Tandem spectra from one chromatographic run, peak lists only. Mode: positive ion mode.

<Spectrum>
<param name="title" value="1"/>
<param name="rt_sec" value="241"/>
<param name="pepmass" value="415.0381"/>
<mzs>119.035 135.024 120.038 133.009 136.029 91.019 147.003</mzs>
<intensities>999 157 117 39 22 21 21</intensities>
</Spectrum>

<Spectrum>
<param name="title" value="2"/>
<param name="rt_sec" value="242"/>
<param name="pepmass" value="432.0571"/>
<mzs>119.035 135.024 107.040 281.022 415.041 147.003 136.024 232.979 120.036 416.041</mzs>
<intensities>999 601 200 140 140 128 91 91 65 59</intensities>
</Spectrum>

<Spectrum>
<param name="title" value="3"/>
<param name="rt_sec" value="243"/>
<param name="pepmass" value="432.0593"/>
<mzs>119.034 135.023 128.999 120.037 415.034 136.030 91.014 147.007 133.009 430.017</mzs>
<intensities>999 897 250 202 167 145 125 112 105 102</intensities>
</Spectrum>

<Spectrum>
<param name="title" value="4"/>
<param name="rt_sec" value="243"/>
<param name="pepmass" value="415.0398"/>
<mzs>119.036 135.025 120.037 107.042 128.999 415.043 110.998 281.023 91.017</mzs>
<intensities>999 165 102 43 40 29 28 23 22</intensities>
</Spectrum>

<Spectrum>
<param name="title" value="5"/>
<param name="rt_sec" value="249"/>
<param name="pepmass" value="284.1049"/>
<mzs>86.059 132.046 135.062 93.033 284.101 113.013 81.039 160.945 256.035 83.051</mzs>
<intensities>999 945 669 210 201 161 152 143 120 116</intensities>
</Spectrum>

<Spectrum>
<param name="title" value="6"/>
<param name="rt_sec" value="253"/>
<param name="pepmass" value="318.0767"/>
<mzs>166.019 120.031 135.063 107.046 273.017 104.012 252.014 201.052 91.014 97.024</mzs>
<intensities>999 809 202 147 124 93 83 78 71 69</intensities>
</Spectrum>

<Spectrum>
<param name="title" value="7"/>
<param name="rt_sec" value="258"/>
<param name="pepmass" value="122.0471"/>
<mzs>105.028 122.049 106.030 79.024 80.031</mzs>
<intensities>999 273 51 35 23</intensities>
</Spectrum>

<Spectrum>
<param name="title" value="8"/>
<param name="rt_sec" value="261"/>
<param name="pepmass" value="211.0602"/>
<mzs>211.060 183.079 86.062 98.021 114.046 127.036 184.081 154.012 206.970 97.023</mzs>
<intensities>999 128 103 59 50 22 22 21 21 17</intensities>
</Spectrum>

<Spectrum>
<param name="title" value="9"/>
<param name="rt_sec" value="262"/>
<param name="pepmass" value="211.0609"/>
<mzs>211.060 86.062 98.020 154.011 138.074 153.006 127.029 109.055 194.995 189.932</mzs>
<intensities>999 138 44 40 31 25 21 20 19 17</intensities>
</Spectrum>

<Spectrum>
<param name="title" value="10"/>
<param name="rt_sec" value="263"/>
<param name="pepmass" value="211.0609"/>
<mzs>211.062 86.063 183.080 114.047 98.021 153.011 87.063 155.090 138.075 192.982</mzs>
<intensities>999 100 64 51 44 39 32 31 28 26</intensities>
</Spectrum>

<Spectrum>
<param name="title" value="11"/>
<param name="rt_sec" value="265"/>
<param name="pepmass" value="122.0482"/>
<mzs>105.028 122.048 106.030 103.014 79.023 103.904</mzs>
<intensities>999 258 95 44 37 25</intensities>
</Spectrum>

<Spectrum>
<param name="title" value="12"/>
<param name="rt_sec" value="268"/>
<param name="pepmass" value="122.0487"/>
<mzs>105.028 122.048 103.013 106.031 79.024 101.004</mzs>
<intensities>999 227 37 33 28 25</intensities>
</Spectrum>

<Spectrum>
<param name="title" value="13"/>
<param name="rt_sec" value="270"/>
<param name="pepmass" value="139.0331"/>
<mzs>139.034 121.027 129.119 96.989 128.896 124.934 98.014 80.915 97.952 115.956</mzs>
<intensities>999 222 103 92 92 89 74 62 59 50</intensities>
</Spectrum>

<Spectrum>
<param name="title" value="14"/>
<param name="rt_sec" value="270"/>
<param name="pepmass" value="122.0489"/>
<mzs>105.029 122.047 106.030 103.015</mzs>
<intensities>999 130 124 63</intensities>
</Spectrum>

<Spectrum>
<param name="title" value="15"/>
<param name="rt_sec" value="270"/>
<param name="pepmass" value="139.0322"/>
<mzs>139.032 109.033 111.047 95.047 120.010 115.958 121.023 111.011 111.924 122.034</mzs>
<intensities>999 116 80 77 75 66 64 55 55 55</intensities>
</Spectrum>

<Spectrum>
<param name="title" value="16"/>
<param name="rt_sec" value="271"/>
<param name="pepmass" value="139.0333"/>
<mzs>139.034 121.030 136.943 96.041 97.966 98.946 122.024 108.005</mzs>
<intensities>999 544 134 93 93 86 60 41</intensities>
</Spectrum>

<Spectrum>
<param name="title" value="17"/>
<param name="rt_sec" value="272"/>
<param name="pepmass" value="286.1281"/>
<mzs>86.063 132.050 133.056 155.089 268.130 190.899 216.020 132.019 134.054 223.072</mzs>
<intensities>999 961 114 92 83 81 81 72 72 68</intensities>
</Spectrum>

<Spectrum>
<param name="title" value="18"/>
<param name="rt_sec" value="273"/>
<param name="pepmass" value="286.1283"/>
<mzs>132.051 86.063 133.052 81.037 223.072 155.081 240.144 268.125 116.021 251.047</mzs>
<intensities>999 698 103 61 45 44 44 42 39 30</intensities>
</Spectrum>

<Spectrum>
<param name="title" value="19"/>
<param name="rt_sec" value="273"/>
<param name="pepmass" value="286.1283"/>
<mzs>132.051 86.062 155.084 85.067 95.050 133.050 81.039 156.083 211.065 240.140</mzs>
<intensities>999 646 176 108 54 45 44 42 38 36</intensities>
</Spectrum>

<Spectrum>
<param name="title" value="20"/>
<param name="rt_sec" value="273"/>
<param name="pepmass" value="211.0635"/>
<mzs>211.061 86.062 98.022 183.083 138.075 154.015 184.077 124.071 114.038 133.024</mzs>
<intensities>999 493 163 147 100 85 68 58 47 44</intensities>
</Spectrum>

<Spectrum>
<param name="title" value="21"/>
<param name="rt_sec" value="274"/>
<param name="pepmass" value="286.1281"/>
<mzs>86.063 132.051 110.028 243.042 132.019 85.069 271.114 250.056 82.040 252.850</mzs>
<intensities>999 944 263 136 117 115 110 86 83 78</intensities>
</Spectrum>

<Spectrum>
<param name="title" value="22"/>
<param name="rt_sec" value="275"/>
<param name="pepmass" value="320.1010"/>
<mzs>166.023 120.034 155.085 121.037 167.026 85.068 81.039 103.013 316.981 194.803</mzs>
<intensities>999 883 120 115 96 33 28 28 23 22</intensities>
</Spectrum>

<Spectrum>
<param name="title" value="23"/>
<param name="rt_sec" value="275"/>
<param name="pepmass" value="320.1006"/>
<mzs>166.023 120.034 167.025 81.039 155.082 85.067 121.035 103.020</mzs>
<intensities>999 867 111 40 37 28 24 22</intensities>
</Spectrum>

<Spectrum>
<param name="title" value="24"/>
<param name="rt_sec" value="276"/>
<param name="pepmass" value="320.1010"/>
<mzs>166.022 120.035 167.027 155.083 121.038 95.047 149.007 81.038</mzs>
<intensities>999 774 150 124 79 45 43 24</intensities>
</Spectrum>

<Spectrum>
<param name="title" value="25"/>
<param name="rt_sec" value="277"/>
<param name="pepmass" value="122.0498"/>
<mzs>105.029 122.050 106.031 113.921 93.922 97.969 78.987 107.021</mzs>
<intensities>999 139 33 28 27 22 21 20</intensities>
</Spectrum>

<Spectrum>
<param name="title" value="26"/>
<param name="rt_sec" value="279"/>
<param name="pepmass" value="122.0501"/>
<mzs>105.029 122.050 106.032 79.025 103.017 105.052</mzs>
<intensities>999 325 140 48 39 38</intensities>
</Spectrum>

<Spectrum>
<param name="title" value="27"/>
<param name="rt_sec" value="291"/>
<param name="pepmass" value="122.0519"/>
<mzs>105.032 122.052 79.026 106.036 103.014 80.029 104.020</mzs>
<intensities>999 319 60 30 26 20 20</intensities>
</Spectrum>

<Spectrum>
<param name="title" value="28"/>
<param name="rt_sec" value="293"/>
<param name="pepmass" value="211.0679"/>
<mzs>211.069 86.065 98.025 183.083 154.017 184.082 138.078 168.072 87.071 138.044</mzs>
<intensities>999 174 141 90 59 34 29 26 23 23</intensities>
</Spectrum>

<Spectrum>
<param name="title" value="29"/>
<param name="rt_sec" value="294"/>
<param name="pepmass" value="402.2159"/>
<mzs>283.162 402.215 284.170 85.071 284.143 377.891 163.056 97.065 191.008 121.037</mzs>
<intensities>999 592 119 49 36 33 32 29 25 22</intensities>
</Spectrum>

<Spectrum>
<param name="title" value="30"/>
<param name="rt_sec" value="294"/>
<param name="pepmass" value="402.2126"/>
<mzs>283.162 402.215 284.164 95.053 285.161 346.406 336.877 231.119 226.849 282.945</mzs>
<intensities>999 518 138 70 54 46 42 35 31 31</intensities>
</Spectrum>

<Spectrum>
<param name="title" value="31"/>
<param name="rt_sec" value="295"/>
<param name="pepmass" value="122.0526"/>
<mzs>105.032 122.053 106.036 103.017 117.972 96.994</mzs>
<intensities>999 170 147 32 31 22</intensities>
</Spectrum>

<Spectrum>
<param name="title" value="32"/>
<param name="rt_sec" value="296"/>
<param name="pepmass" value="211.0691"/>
<mzs>211.069 86.067 154.019 114.050 138.080 155.099 187.009 169.014 195.016 81.971</mzs>
<intensities>999 134 56 51 35 31 28 27 23 22</intensities>
</Spectrum>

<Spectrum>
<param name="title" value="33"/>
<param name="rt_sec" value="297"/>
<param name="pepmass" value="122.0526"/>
<mzs>105.032 122.054 106.036 77.009</mzs>
<intensities>999 231 71 22</intensities>
</Spectrum>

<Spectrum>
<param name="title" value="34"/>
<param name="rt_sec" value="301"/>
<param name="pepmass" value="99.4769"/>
<mzs>96.977 96.991 87.975 87.993 95.973 78.992 97.969 96.958 87.018</mzs>
<intensities>999 876 579 561 526 438 403 386 210</intensities>
</Spectrum>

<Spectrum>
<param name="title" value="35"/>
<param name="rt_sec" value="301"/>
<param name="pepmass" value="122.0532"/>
<mzs>105.032 122.052 103.024 79.026 97.971 105.993</mzs>
<intensities>999 185 79 38 26 22</intensities>
</Spectrum>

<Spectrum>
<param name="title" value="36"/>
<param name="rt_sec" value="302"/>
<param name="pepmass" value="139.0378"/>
<mzs>139.038 121.032 109.039 111.058 105.990 81.997 82.914 136.981 109.024 80.919</mzs>
<intensities>999 304 217 183 159 150 150 125 101 97</intensities>
</Spectrum>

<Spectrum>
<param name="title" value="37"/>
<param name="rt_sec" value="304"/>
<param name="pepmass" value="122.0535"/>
<mzs>105.032 122.055 106.036 88.970 103.012</mzs>
<intensities>999 273 79 32 26</intensities>
</Spectrum>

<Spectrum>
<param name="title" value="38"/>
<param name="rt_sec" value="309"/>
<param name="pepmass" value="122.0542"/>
<mzs>105.033 122.054 106.037 103.018 109.980 78.990</mzs>
<intensities>999 258 107 43 23 21</intensities>
</Spectrum>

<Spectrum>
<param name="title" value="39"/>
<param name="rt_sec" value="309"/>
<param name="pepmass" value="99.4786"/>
<mzs>96.976 87.975 97.970 95.977 78.969 74.907</mzs>
<intensities>999 161 152 130 117 74</intensities>
</Spectrum>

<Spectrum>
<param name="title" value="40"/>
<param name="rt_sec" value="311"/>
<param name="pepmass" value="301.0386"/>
<mzs>301.039 261.026 111.082 135.056 85.033 85.062 189.100 285.084 159.042 234.829</mzs>
<intensities>999 213 142 126 122 122 111 107 95 95</intensities>
</Spectrum>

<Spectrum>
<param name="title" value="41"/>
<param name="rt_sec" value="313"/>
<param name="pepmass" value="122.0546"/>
<mzs>105.034 122.055 103.011 105.010 95.016 106.049</mzs>
<intensities>999 237 34 34 32 22</intensities>
</Spectrum>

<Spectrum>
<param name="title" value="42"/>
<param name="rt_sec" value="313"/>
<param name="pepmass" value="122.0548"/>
<mzs>105.034 122.055 103.023 79.025 106.916</mzs>
<intensities>999 196 61 40 21</intensities>
</Spectrum>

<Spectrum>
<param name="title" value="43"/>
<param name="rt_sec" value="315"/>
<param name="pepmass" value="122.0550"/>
<mzs>105.034 122.054 106.039 79.028 105.119 83.986 88.970 104.882 83.032</mzs>
<intensities>999 241 124 46 37 29 28 22 21</intensities>
</Spectrum>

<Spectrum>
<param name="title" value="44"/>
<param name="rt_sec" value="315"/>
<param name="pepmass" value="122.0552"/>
<mzs>105.034 122.054 103.021 106.041</mzs>
<intensities>999 145 33 30</intensities>
</Spectrum>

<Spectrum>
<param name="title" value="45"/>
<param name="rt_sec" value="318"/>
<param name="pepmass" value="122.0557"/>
<mzs>105.034 122.056 106.036 79.026 106.975 97.983</mzs>
<intensities>999 187 37 33 22 21</intensities>
</Spectrum>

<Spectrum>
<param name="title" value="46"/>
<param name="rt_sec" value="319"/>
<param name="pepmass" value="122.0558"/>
<mzs>105.034 122.055 106.036 103.027 96.991 77.016 79.012</mzs>
<intensities>999 197 99 31 27 25 21</intensities>
</Spectrum>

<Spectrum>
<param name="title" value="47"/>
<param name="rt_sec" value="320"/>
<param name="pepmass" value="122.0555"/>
<mzs>105.035 122.056 106.038 113.916 79.026 97.973 103.021 118.932 77.013</mzs>
<intensities>999 307 131 42 34 30 28 26 21</intensities>
</Spectrum>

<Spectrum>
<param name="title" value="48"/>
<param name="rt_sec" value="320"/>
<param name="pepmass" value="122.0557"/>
<mzs>105.034 122.055 106.039 103.020 104.990 79.025 93.019</mzs>
<intensities>999 192 107 25 24 22 22</intensities>
</Spectrum>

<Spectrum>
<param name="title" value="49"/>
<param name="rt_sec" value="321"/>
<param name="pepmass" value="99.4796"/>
<mzs>96.978 97.973 87.980</mzs>
<intensities>999 112 73</intensities>
</Spectrum>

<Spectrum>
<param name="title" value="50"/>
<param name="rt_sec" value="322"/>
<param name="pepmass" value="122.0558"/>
<mzs>105.035 122.055 106.038 79.028 103.013</mzs>
<intensities>999 251 42 37 20</intensities>
</Spectrum>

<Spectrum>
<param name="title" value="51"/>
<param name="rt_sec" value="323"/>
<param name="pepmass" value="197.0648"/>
<mzs>197.064 154.019 100.043 169.080 124.071 98.033 150.909 170.080 134.951 125.925</mzs>
<intensities>999 165 158 112 99 71 63 51 47 41</intensities>
</Spectrum>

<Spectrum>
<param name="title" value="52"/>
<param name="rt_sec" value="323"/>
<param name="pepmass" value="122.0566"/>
<mzs>105.036 122.056 79.029 80.036 103.005</mzs>
<intensities>999 159 34 24 22</intensities>
</Spectrum>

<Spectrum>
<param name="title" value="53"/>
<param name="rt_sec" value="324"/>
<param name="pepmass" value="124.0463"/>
<mzs>124.047 106.039 107.024 79.017 104.028 107.914 115.929 107.042</mzs>
<intensities>999 74 54 40 34 27 26 22</intensities>
</Spectrum>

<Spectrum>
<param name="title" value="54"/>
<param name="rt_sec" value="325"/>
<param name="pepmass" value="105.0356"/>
<mzs>105.036 79.028 103.023</mzs>
<intensities>999 162 113</intensities>
</Spectrum>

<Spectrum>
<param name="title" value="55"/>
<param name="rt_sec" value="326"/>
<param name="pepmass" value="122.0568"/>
<mzs>105.035 122.055 106.038 77.011 97.976 79.029 116.937</mzs>
<intensities>999 371 55 46 35 29 28</intensities>
</Spectrum>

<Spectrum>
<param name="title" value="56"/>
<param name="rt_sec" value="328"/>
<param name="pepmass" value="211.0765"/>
<mzs>211.078 86.068 138.081 155.106 98.030 154.025 183.083 114.054 115.969 155.020</mzs>
<intensities>999 361 104 92 88 77 61 54 43 39</intensities>
</Spectrum>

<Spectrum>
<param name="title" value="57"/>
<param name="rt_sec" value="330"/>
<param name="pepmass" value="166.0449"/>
<mzs>124.047 166.047 84.932 102.938 125.035 123.053 139.064 148.916 107.028 123.037</mzs>
<intensities>999 746 263 253 196 129 120 120 115 110</intensities>
</Spectrum>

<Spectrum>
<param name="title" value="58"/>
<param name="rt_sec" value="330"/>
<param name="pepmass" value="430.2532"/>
<mzs>311.197 430.253 312.205 313.203 83.055 314.330 212.090 283.942 105.000 395.214</mzs>
<intensities>999 833 237 35 30 24 23 23 22 22</intensities>
</Spectrum>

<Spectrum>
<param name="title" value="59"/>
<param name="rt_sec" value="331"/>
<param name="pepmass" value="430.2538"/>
<mzs>311.196 430.253 312.204 311.323 136.045 133.900 110.031 194.843 421.721 149.041</mzs>
<intensities>999 805 216 68 35 33 31 28 27 27</intensities>
</Spectrum>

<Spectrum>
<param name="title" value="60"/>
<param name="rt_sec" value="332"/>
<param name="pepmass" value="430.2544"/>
<mzs>311.196 430.257 312.202 166.011 192.857 348.921 345.837 428.252 221.027 245.003</mzs>
<intensities>999 857 220 93 55 48 45 45 43 43</intensities>
</Spectrum>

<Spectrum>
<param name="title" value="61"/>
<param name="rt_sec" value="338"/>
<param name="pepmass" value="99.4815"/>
<mzs>96.978 96.994 87.998 87.975 78.977 97.969 95.980</mzs>
<intensities>999 240 198 110 99 93 56</intensities>
</Spectrum>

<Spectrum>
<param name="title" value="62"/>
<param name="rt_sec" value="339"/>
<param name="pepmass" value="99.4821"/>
<mzs>96.981 87.976 97.976</mzs>
<intensities>999 181 173</intensities>
</Spectrum>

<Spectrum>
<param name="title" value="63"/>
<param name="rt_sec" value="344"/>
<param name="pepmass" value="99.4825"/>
<mzs>96.979 87.982 97.978 79.976 97.000</mzs>
<intensities>999 175 102 99 73</intensities>
</Spectrum>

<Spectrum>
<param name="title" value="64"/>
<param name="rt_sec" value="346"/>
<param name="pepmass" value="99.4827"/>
<mzs>96.980 87.977 97.979 78.996 95.983 97.096</mzs>
<intensities>999 280 249 142 142 89</intensities>
</Spectrum>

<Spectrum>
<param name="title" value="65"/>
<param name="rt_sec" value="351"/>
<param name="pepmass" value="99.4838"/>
<mzs>96.983 97.981 87.978 88.977 87.999 88.035 88.078</mzs>
<intensities>999 626 206 193 186 87 87</intensities>
</Spectrum>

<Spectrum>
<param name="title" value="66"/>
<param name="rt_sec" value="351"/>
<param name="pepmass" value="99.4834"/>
<mzs>96.981 78.991 92.922 78.961</mzs>
<intensities>999 103 85 57</intensities>
</Spectrum>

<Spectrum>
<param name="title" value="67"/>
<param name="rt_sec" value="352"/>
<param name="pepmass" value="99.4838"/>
<mzs>96.982 87.978 95.981 87.997 80.950 97.004</mzs>
<intensities>999 954 165 148 125 114</intensities>
</Spectrum>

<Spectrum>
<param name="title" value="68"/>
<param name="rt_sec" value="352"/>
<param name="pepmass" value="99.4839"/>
<mzs>96.981 87.977 97.969 97.003 86.979</mzs>
<intensities>999 332 189 96 73</intensities>
</Spectrum>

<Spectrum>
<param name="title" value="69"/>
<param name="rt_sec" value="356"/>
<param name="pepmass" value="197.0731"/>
<mzs>197.074 169.080 154.035 167.942 180.970 109.045 192.859 112.045 150.070 127.051</mzs>
<intensities>999 142 84 82 77 72 72 70 65 60</intensities>
</Spectrum>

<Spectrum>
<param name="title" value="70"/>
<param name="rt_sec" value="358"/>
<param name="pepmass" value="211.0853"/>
<mzs>211.085 86.073 183.097 114.057 98.033 155.130 127.055 169.000 115.055 98.021</mzs>
<intensities>999 145 60 56 35 30 27 27 24 22</intensities>
</Spectrum>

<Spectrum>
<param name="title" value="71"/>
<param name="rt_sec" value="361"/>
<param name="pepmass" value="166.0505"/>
<mzs>166.052 124.051 120.042 125.036 143.963 108.031 117.933 83.041 102.942 147.039</mzs>
<intensities>999 522 107 101 101 95 89 82 79 79</intensities>
</Spectrum>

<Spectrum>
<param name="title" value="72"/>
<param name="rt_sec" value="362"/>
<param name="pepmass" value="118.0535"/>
<mzs>118.054 112.926 76.912 96.970 97.982 92.920 115.933 94.920 94.906</mzs>
<intensities>999 57 39 38 36 35 35 30 27</intensities>
</Spectrum>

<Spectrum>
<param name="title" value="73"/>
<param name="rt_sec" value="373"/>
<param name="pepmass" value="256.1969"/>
<mzs>256.199 189.016 97.075 158.931 215.833 109.046 198.080 144.099 189.939 240.014</mzs>
<intensities>999 108 89 73 73 68 65 57 57 57</intensities>
</Spectrum>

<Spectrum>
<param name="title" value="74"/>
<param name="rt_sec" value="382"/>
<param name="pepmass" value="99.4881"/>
<mzs>96.986 87.981 97.981</mzs>
<intensities>999 253 98</intensities>
</Spectrum>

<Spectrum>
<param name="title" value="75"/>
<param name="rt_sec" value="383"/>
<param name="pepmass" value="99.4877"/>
<mzs>96.985 87.981 74.919</mzs>
<intensities>999 290 47</intensities>
</Spectrum>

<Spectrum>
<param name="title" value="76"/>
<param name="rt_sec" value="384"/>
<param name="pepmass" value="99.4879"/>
<mzs>96.986 97.986 97.072 88.001</mzs>
<intensities>999 165 116 112</intensities>
</Spectrum>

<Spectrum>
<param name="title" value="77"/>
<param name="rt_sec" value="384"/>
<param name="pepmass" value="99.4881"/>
<mzs>96.986 87.984 92.978 97.983 88.982 97.033</mzs>
<intensities>999 425 81 67 64 37</intensities>
</Spectrum>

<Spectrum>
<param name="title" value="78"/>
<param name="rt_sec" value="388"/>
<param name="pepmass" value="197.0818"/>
<mzs>197.084 190.941 142.960 141.107 152.066 175.929 138.017 96.948 169.092 174.962</mzs>
<intensities>999 107 96 85 85 83 80 77 77 64</intensities>
</Spectrum>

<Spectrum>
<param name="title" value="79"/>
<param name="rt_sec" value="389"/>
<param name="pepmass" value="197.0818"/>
<mzs>197.082 154.036 98.037 169.097 141.107 124.082 173.038 181.038 153.035 100.050</mzs>
<intensities>999 226 172 152 127 121 113 107 102 99</intensities>
</Spectrum>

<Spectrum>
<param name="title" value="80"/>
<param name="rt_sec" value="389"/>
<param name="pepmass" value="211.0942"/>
<mzs>211.097 98.034 86.076 195.074 183.113 87.082 155.124 195.045 149.026 138.039</mzs>
<intensities>999 137 117 63 52 46 46 35 34 32</intensities>
</Spectrum>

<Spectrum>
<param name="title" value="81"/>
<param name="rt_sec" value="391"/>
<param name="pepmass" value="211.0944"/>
<mzs>211.093 86.076 98.038 114.063 154.041 138.097 127.046 166.086 155.117 86.045</mzs>
<intensities>999 336 266 240 153 143 130 110 107 90</intensities>
</Spectrum>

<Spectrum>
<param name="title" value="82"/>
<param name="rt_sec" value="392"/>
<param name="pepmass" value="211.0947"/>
<mzs>211.095 114.064 183.105 138.101 154.035 113.078 98.042 154.013 129.029 151.045</mzs>
<intensities>999 240 197 146 127 86 73 67 62 59</intensities>
</Spectrum>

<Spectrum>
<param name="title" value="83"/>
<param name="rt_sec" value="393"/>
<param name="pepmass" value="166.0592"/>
<mzs>166.059 124.059 148.045 125.062 120.050 101.925 107.033 125.037 84.940 124.993</mzs>
<intensities>999 807 166 118 107 96 92 92 81 81</intensities>
</Spectrum>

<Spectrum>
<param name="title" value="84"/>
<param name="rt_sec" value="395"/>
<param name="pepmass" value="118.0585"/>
<mzs>118.059 76.917 112.931 75.929 112.994 74.922 105.988 106.989 111.934</mzs>
<intensities>999 127 63 61 58 53 53 44 28</intensities>
</Spectrum>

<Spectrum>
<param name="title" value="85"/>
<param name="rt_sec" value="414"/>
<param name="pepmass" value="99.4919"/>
<mzs>96.989 87.985 74.922</mzs>
<intensities>999 195 47</intensities>
</Spectrum>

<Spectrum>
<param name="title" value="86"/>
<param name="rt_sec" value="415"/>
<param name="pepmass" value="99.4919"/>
<mzs>96.990 87.987 97.987</mzs>
<intensities>999 220 177</intensities>
</Spectrum>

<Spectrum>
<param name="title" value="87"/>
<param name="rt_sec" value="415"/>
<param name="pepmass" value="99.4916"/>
<mzs>96.990 83.980 87.988 97.983 74.921 94.921</mzs>
<intensities>999 174 95 92 62 36</intensities>
</Spectrum>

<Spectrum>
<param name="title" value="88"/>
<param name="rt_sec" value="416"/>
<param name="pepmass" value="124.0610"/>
<mzs>124.062 83.041 84.039 84.023 101.928 106.052 112.013 116.940 115.939 122.071</mzs>
<intensities>999 34 21 17 14 13 11 11 11 9</intensities>
</Spectrum>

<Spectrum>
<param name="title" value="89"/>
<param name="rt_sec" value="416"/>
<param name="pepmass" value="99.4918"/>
<mzs>96.990 97.987 88.985 78.982 87.984 97.121</mzs>
<intensities>999 146 83 80 43 33</intensities>
</Spectrum>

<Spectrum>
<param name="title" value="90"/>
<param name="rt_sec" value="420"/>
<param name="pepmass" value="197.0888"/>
<mzs>197.090 169.098 155.029 137.079 124.087 163.915 138.023 118.921 125.940 136.047</mzs>
<intensities>999 400 126 107 91 91 82 79 76 60</intensities>
</Spectrum>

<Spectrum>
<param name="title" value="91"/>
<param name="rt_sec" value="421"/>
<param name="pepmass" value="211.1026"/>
<mzs>211.102 86.080 183.117 155.129 184.108 126.081 150.041 194.079 154.036</mzs>
<intensities>999 317 132 96 72 57 54 45 36</intensities>
</Spectrum>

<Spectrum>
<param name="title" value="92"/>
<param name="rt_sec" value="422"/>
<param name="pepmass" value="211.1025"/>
<mzs>211.104 167.051 197.061 85.022 183.114 97.008 138.058 86.064 127.065 98.038</mzs>
<intensities>999 128 111 105 98 95 95 91 88 84</intensities>
</Spectrum>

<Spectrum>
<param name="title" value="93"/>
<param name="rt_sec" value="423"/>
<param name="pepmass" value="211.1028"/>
<mzs>211.102 86.079 138.098 140.108 169.033 98.040 183.109 84.065 195.059 99.044</mzs>
<intensities>999 208 110 88 88 85 82 71 71 66</intensities>
</Spectrum>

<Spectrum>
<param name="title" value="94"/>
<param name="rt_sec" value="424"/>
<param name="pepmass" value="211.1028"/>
<mzs>211.103 86.080 98.039 169.909 154.043 154.951 195.095 139.106 170.160 109.080</mzs>
<intensities>999 112 92 92 90 72 62 56 56 54</intensities>
</Spectrum>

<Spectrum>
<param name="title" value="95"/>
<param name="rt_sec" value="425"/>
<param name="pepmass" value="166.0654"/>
<mzs>124.063 166.066 125.057 120.061 83.044 154.923 84.031 149.037 150.064 148.059</mzs>
<intensities>999 839 175 115 88 83 61 56 56 49</intensities>
</Spectrum>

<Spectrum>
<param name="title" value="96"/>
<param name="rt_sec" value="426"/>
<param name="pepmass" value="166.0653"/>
<mzs>124.062 166.066 107.038 149.057 125.039 137.103 84.020 124.041 122.060 132.033</mzs>
<intensities>999 904 133 124 105 92 89 89 79 76</intensities>
</Spectrum>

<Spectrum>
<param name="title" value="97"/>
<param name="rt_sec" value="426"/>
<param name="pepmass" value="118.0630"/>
<mzs>118.063 94.924 104.917 76.919 87.987 75.912</mzs>
<intensities>999 109 66 64 60 39</intensities>
</Spectrum>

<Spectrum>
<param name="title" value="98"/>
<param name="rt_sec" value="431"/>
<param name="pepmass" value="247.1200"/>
<mzs>124.064 182.947 146.027 126.070 165.083 247.119 166.071 148.129 188.010 147.859</mzs>
<intensities>999 98 94 84 80 70 66 63 63 52</intensities>
</Spectrum>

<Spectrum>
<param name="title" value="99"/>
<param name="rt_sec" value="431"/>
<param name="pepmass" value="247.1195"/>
<mzs>124.063 221.106 125.065 203.087 148.055 75.935 189.957 222.829 153.950 228.087</mzs>
<intensities>999 102 95 92 75 68 68 68 65 51</intensities>
</Spectrum>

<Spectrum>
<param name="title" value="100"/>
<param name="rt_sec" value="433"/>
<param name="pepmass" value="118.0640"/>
<mzs>118.063 94.924 76.916 103.995 100.021 103.926 102.924 112.932</mzs>
<intensities>999 180 141 86 60 60 47 42</intensities>
</Spectrum>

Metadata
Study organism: Escherichia coli
Acquired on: maXis 4G
Material: culture supernatant
Medium: tryptic soy broth
Extract: solid-phase extraction, methanol eluate
Data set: AMG Bloom Attack
Tags: bacteria, cultures, bloom
